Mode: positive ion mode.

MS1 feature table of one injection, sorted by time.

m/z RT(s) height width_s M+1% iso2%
497.477 951 2.2e1 8 - -
449.356 951 1.2e1 3 - -
637.626 951 4.4e1 11 - -
186.978 951 3.0e1 5 - -
712.660 951 2.5e1 3 - -
142.987 951 2.4e1 5 - -
710.673 951 2.3e1 4 - -
731.693 951 1.9e1 4 - -
512.507 952 6.2e1 7 - -
551.517 952 5.7e1 5 - -
593.570 952 5.6e1 6 - -
563.530 952 4.1e1 6 - -
659.606 952 3.9e1 8 - -
561.504 952 3.9e1 4 - -
603.544 952 3.9e1 5 - -
696.641 952 2.8e1 4 - -
138.976 952 1.7e1 8 - -
599.640 952 1.3e1 4 - -
338.337 952 6.1e1 5 - -
645.586 952 3.5e1 6 - -
587.509 952 3.0e1 7 - -
478.428 952 2.2e1 5 - -
454.415 952 1.6e1 3 - -
679.562 952 9.7e0 4 - -
143.958 953 6.6e1 19 - -
595.586 953 5.7e1 24 - -
498.484 953 4.5e1 7 - -
569.562 953 3.8e1 5 - -
601.541 953 2.8e1 9 - -
626.646 953 2.7e1 5 - -
223.988 953 2.3e1 5 - -
243.878 953 1.8e1 4 - -
495.458 953 1.7e1 4 - -
526.525 953 5.4e1 4 - -
649.630 953 5.2e1 7 - -
140.993 953 3.8e1 18 - -
730.690 953 3.4e1 3 - -
468.437 953 2.2e1 5 - -
165.986 953 1.8e1 7 - -
678.660 954 5.1e1 17 - -
631.588 954 4.4e1 5 - -
115.964 954 2.1e1 3 - -
385.253 954 1.4e1 3 - -
572.505 954 5.0e1 28 - -
706.698 954 3.6e1 5 - -
673.633 954 3.3e1 6 - -
521.469 954 2.5e1 3 - -
384.334 954 2.0e1 2 - -
729.694 954 1.4e1 4 - -
614.537 955 5.3e1 4 - -
714.673 955 3.6e1 4 - -
484.474 955 3.6e1 6 - -
667.670 955 3.1e1 3 - -
485.343 955 3.0e1 4 - -
547.489 955 2.9e1 18 - -
513.509 955 2.7e1 9 - -
442.851 955 1.7e1 3 - -
727.682 955 1.3e1 3 - -
567.559 955 6.3e1 10 - -
661.626 955 4.5e1 17 - -
704.685 955 4.2e1 10 - -
143.066 955 2.9e1 21 - -
486.483 955 2.1e1 5 - -
726.632 955 1.6e1 5 - -
129.988 955 1.5e1 4 - -
768.719 955 1.3e1 6 - -
226.947 956 6.7e1 7 - -
658.610 956 6.1e1 8 - -
642.587 956 4.3e1 7 - -
397.291 956 4.1e1 4 - -
115.960 956 1.5e1 13 - -
515.515 956 1.4e1 6 - -
619.410 956 1.1e1 4 - -
666.654 956 5.5e1 4 - -
553.537 956 5.5e1 6 - -
494.455 956 4.5e1 2 - -
702.669 956 4.1e1 14 - -
535.493 956 3.2e1 6 - -
640.561 956 2.3e1 4 - -
674.638 957 5.8e1 28 - -
498.492 957 4.9e1 5 - -
541.535 957 3.6e1 16 - -
677.649 957 3.3e1 8 - -
653.661 957 2.6e1 4 - -
693.700 957 2.2e1 4 - -
593.563 957 6.8e1 15 - -
607.578 957 5.9e1 8 - -
532.477 957 4.7e1 4 - -
496.483 957 4.6e1 3 - -
537.507 957 4.5e1 21 - -
670.608 957 3.8e1 8 - -
506.459 957 3.7e1 6 - -
514.510 957 3.4e1 15 - -
523.488 957 3.3e1 10 - -
657.601 957 3.1e1 3 - -
720.725 957 2.4e1 4 - -
243.884 957 1.7e1 4 - -
565.535 958 6.4e1 7 - -
652.643 958 5.7e1 5 - -
672.623 958 5.5e1 13 - -
645.600 958 4.2e1 5 - -
639.629 958 2.7e1 5 - -
724.677 958 2.0e1 6 - -
100.010 958 1.6e1 4 - -
676.651 958 6.9e1 12 - -
579.548 958 5.8e1 10 - -
512.498 958 5.4e1 4 - -
158.959 958 4.8e1 7 - -
112.512 958 2.8e1 6 - -
492.439 958 2.3e1 5 - -
715.668 958 2.3e1 6 - -
101.504 958 1.6e1 6 - -
631.580 959 5.0e1 5 - -
700.651 959 3.4e1 5 - -
573.510 959 2.5e1 4 - -
628.558 959 6.7e1 12 - -
644.594 959 6.6e1 12 - -
508.476 959 5.1e1 21 - -
558.491 959 3.6e1 6 - -
712.654 959 3.4e1 6 - -
671.605 959 2.5e1 4 - -
100.006 959 1.9e1 3 - -
129.984 959 1.5e1 8 - -
658.608 960 6.0e1 7 - -
508.471 960 5.0e1 4 - -
383.296 960 4.5e1 9 - -
728.689 960 2.4e1 3 - -
788.755 960 1.2e1 4 - -
115.964 960 1.2e1 4 - -
614.547 960 5.3e1 8 - -
688.654 960 5.0e1 7 - -
511.492 960 3.0e1 6 - -
544.467 960 2.9e1 5 - -
726.688 960 2.2e1 5 - -
186.976 960 2.2e1 5 - -
110.015 960 2.1e1 25 - -
557.565 960 1.5e1 3 - -
619.584 961 6.0e1 11 - -
609.604 961 5.5e1 8 - -
542.553 961 4.6e1 16 - -
726.674 961 2.5e1 6 - -
685.641 961 2.0e1 5 - -
647.605 961 4.7e1 5 - -
496.477 961 4.6e1 8 - -
141.954 961 3.0e1 8 - -
472.484 961 1.5e1 6 - -
760.760 961 1.4e1 8 - -
515.521 961 1.2e1 2 - -
674.649 962 5.7e1 5 - -
664.645 962 5.6e1 5 - -
546.485 962 5.5e1 8 - -
712.638 962 1.9e1 5 - -
510.489 962 6.4e1 5 - -
688.670 962 4.8e1 6 53 -
498.496 962 4.7e1 5 - -
430.901 962 3.8e1 8 - -
597.597 962 3.7e1 10 - -
575.514 962 3.7e1 4 - -
639.658 962 3.0e1 4 - -
478.436 962 1.9e1 3 - -
185.113 962 1.4e1 5 - -
595.572 963 6.6e1 5 - -
642.581 963 4.7e1 13 - -
686.642 963 4.4e1 24 - -
558.479 963 3.8e1 8 59 -
673.617 963 3.4e1 4 - -
599.502 963 2.4e1 5 - -
577.541 963 5.7e1 34 - -
640.576 963 4.6e1 5 - -
583.582 963 4.6e1 6 - -
485.335 963 2.1e1 9 - -
507.460 963 1.7e1 5 - -
519.439 963 1.4e1 5 - -
600.528 964 6.3e1 12 53 -
587.527 964 3.2e1 5 - -
514.511 964 2.8e1 3 - -
182.959 964 2.6e1 3 - -
100.011 964 1.2e1 7 - -
646.601 965 6.9e1 7 - -
692.670 965 5.2e1 13 - -
637.624 965 4.2e1 5 - -
544.471 965 2.8e1 3 - -
708.717 965 2.8e1 5 - -
696.624 965 2.4e1 3 - -
142.988 965 2.0e1 3 - -
688.653 965 5.2e1 6 - -
730.705 965 3.3e1 8 - -
516.444 965 1.6e1 4 - -
674.632 966 6.3e1 6 - -
555.552 966 5.0e1 7 - -
649.620 966 4.9e1 8 - -
413.260 966 4.3e1 13 - -
549.502 966 4.2e1 7 - -
141.980 966 2.8e1 6 - -
712.659 966 2.8e1 3 - -
497.478 966 2.6e1 6 - -
607.578 966 6.7e1 4 - -
534.482 966 5.9e1 2 - -
427.298 966 2.5e1 4 - -
726.673 966 2.4e1 5 - -
504.441 966 2.1e1 7 - -
633.590 967 6.3e1 5 - -
560.505 967 6.0e1 10 51 -
619.584 967 5.4e1 9 - -
651.637 967 5.0e1 6 - -
684.629 967 4.3e1 5 - -
506.459 967 3.8e1 6 - -
659.618 967 3.5e1 3 - -
661.614 968 4.6e1 7 - -
529.352 968 1.1e1 7 - -
644.592 968 6.7e1 5 61 -
512.501 968 5.0e1 9 - -
537.514 968 4.2e1 11 - -
518.451 968 3.5e1 17 - -
393.303 968 1.7e1 4 - -
421.320 968 1.5e1 2 - -
658.614 969 6.4e1 4 - -
494.464 969 5.2e1 9 - -
496.480 969 5.2e1 4 - -
569.564 969 4.9e1 14 - -
663.643 969 4.6e1 6 - -
338.331 969 4.5e1 12 - -
549.511 969 4.4e1 15 - -
482.468 969 3.6e1 4 - -
654.572 969 3.4e1 7 - -
407.322 969 3.2e1 6 - -
587.511 969 2.9e1 8 - -
531.460 969 2.5e1 7 - -
581.570 969 6.3e1 22 - -
525.508 969 4.1e1 8 - -
146.978 969 4.1e1 35 - -
514.511 969 2.5e1 3 - -
731.697 969 2.3e1 6 - -
384.340 969 1.6e1 8 - -
617.562 970 5.2e1 4 - -
603.554 970 5.0e1 3 - -
532.464 970 3.9e1 3 - -
611.602 970 3.6e1 7 - -
559.494 970 2.3e1 5 - -
530.464 970 2.2e1 3 - -
129.982 970 2.1e1 4 - -
498.489 970 4.3e1 9 - -
728.689 970 2.5e1 4 - -
663.442 970 1.8e1 4 - -
563.510 971 4.9e1 9 - -
575.510 971 4.5e1 3 - -
537.505 971 4.3e1 6 - -
542.546 971 4.2e1 5 - -
523.484 971 3.2e1 6 - -
492.444 971 2.3e1 8 - -
490.418 971 1.9e1 5 - -
640.565 971 3.9e1 10 59 -
714.677 971 3.0e1 7 - -
730.700 971 2.8e1 7 - -
726.679 971 2.4e1 4 - -
682.608 971 2.3e1 4 - -
112.511 971 1.8e1 3 - -
145.949 971 1.5e1 4 - -
619.569 972 5.9e1 4 - -
684.615 972 3.5e1 4 - -
544.472 972 3.2e1 4 - -
103.952 972 2.5e1 12 - -
495.456 972 1.7e1 6 - -
512.507 972 5.2e1 5 - -
265.959 972 4.5e1 12 - -
659.600 972 3.7e1 5 - -
143.955 972 3.6e1 9 - -
484.480 972 3.0e1 4 - -
511.494 972 2.6e1 4 - -
509.473 972 2.3e1 6 - -
719.689 972 2.0e1 5 - -
702.666 973 5.6e1 8 - -
158.959 973 5.4e1 16 - -
716.686 973 4.0e1 4 - -
671.612 973 3.8e1 4 - -
559.474 973 3.2e1 5 - -
566.869 973 3.0e1 10 - -
742.694 973 2.4e1 4 - -
541.551 973 2.3e1 5 - -
357.255 973 1.3e1 6 - -
560.499 973 6.1e1 8 - -
674.641 973 5.9e1 8 - -
678.670 973 5.7e1 6 - -
686.634 973 5.3e1 11 - -
563.527 973 4.5e1 4 - -
482.450 973 2.9e1 3 - -
469.913 973 2.7e1 3 - -
566.878 973 2.5e1 5 - -
758.708 973 2.3e1 6 - -
557.471 973 2.0e1 4 - -
110.015 973 1.6e1 5 - -
170.094 973 1.4e1 7 - -
603.545 974 6.0e1 11 - -
496.475 974 4.8e1 8 - -
651.638 974 4.4e1 12 - -
670.616 974 3.7e1 5 - -
704.680 974 3.7e1 5 - -
700.644 974 3.6e1 7 - -
702.845 974 2.0e1 4 - -
103.957 974 2.0e1 5 - -
145.952 974 1.8e1 6 - -
454.432 974 1.6e1 5 - -
772.735 974 1.4e1 9 - -
464.409 974 1.4e1 6 - -
517.435 974 1.0e1 6 - -
634.864 974 2.3e1 5 - -
607.586 975 6.4e1 4 - -
577.538 975 5.3e1 9 - -
633.604 975 4.8e1 6 - -
688.658 975 4.7e1 10 - -
555.548 975 4.1e1 3 - -
542.556 975 3.8e1 5 - -
111.516 975 2.3e1 6 - -
490.429 975 1.7e1 3 - -
600.526 975 5.0e1 4 - -
430.900 975 4.8e1 5 - -
520.470 975 4.8e1 11 - -
525.502 975 4.4e1 13 - -
637.625 975 4.1e1 5 - -
698.639 975 3.1e1 6 - -
500.507 975 2.5e1 7 - -
157.079 976 6.6e1 13 - -
658.604 976 6.5e1 8 - -
512.498 976 6.4e1 3 - -
645.600 976 4.7e1 7 - -
706.699 976 3.8e1 6 - -
716.693 976 3.6e1 7 - -
707.462 976 1.6e1 3 - -
548.496 976 6.6e1 15 - -
614.560 976 5.5e1 4 - -
565.543 976 4.9e1 6 - -
663.637 976 4.8e1 9 - -
523.492 976 3.5e1 8 - -
494.451 976 3.4e1 11 - -
615.549 976 3.1e1 7 - -
720.715 976 2.7e1 4 - -
397.286 976 2.4e1 7 - -
634.854 976 2.2e1 4 - -
680.674 977 4.6e1 5 - -
677.653 977 4.2e1 12 - -
675.639 977 4.1e1 3 - -
611.614 977 3.9e1 7 - -
718.684 977 3.2e1 4 - -
687.632 977 3.2e1 10 - -
573.501 977 2.9e1 7 - -
546.499 977 4.7e1 3 - -
647.601 977 4.1e1 4 - -
498.891 977 3.2e1 10 - -
575.392 977 1.5e1 6 - -
574.519 978 6.8e1 18 - -
621.602 978 6.5e1 13 - -
609.594 978 5.9e1 8 - -
661.626 978 4.3e1 7 - -
146.977 978 3.6e1 11 - -
544.471 978 2.8e1 5 - -
728.686 978 2.7e1 5 - -
802.769 978 2.0e1 5 - -
140.988 978 1.7e1 5 - -
110.011 978 1.2e1 3 - -
593.574 978 6.5e1 9 - -
672.626 978 5.4e1 7 - -
670.605 978 5.2e1 6 61 -
692.689 978 4.5e1 8 - -
569.562 978 4.0e1 4 - -
558.497 978 3.1e1 5 - -
143.063 978 2.6e1 4 - -
717.690 978 2.3e1 5 - -
490.432 978 1.6e1 4 - -
493.422 978 1.5e1 3 - -
112.515 978 9.1e0 4 - -
676.650 979 6.3e1 14 - -
714.666 979 4.5e1 6 - -
603.558 979 4.2e1 5 - -
486.487 979 2.5e1 3 - -
186.139 979 2.1e1 6 - -
283.210 979 1.1e1 6 - -
628.561 979 5.1e1 10 - -
702.676 979 4.8e1 5 - -
598.611 979 3.6e1 3 - -
598.511 979 2.8e1 3 - -
518.455 979 2.7e1 4 - -
393.282 979 1.8e1 15 - -
105.952 979 1.5e1 10 - -
704.670 980 3.7e1 4 - -
584.587 980 3.7e1 4 - -
559.488 980 2.6e1 8 - -
514.519 980 2.5e1 5 - -
744.722 980 2.5e1 4 - -
607.579 980 6.7e1 18 - -
157.078 980 6.6e1 4 - -
508.469 980 5.3e1 4 - -
530.457 980 2.3e1 4 - -
745.705 980 1.5e1 3 - -
512.506 981 6.1e1 13 - -
605.569 981 5.5e1 4 - -
690.664 981 5.2e1 9 - -
657.594 981 3.4e1 4 - -
529.428 981 1.9e1 6 - -
660.622 981 6.4e1 11 - -
577.534 981 5.4e1 7 - -
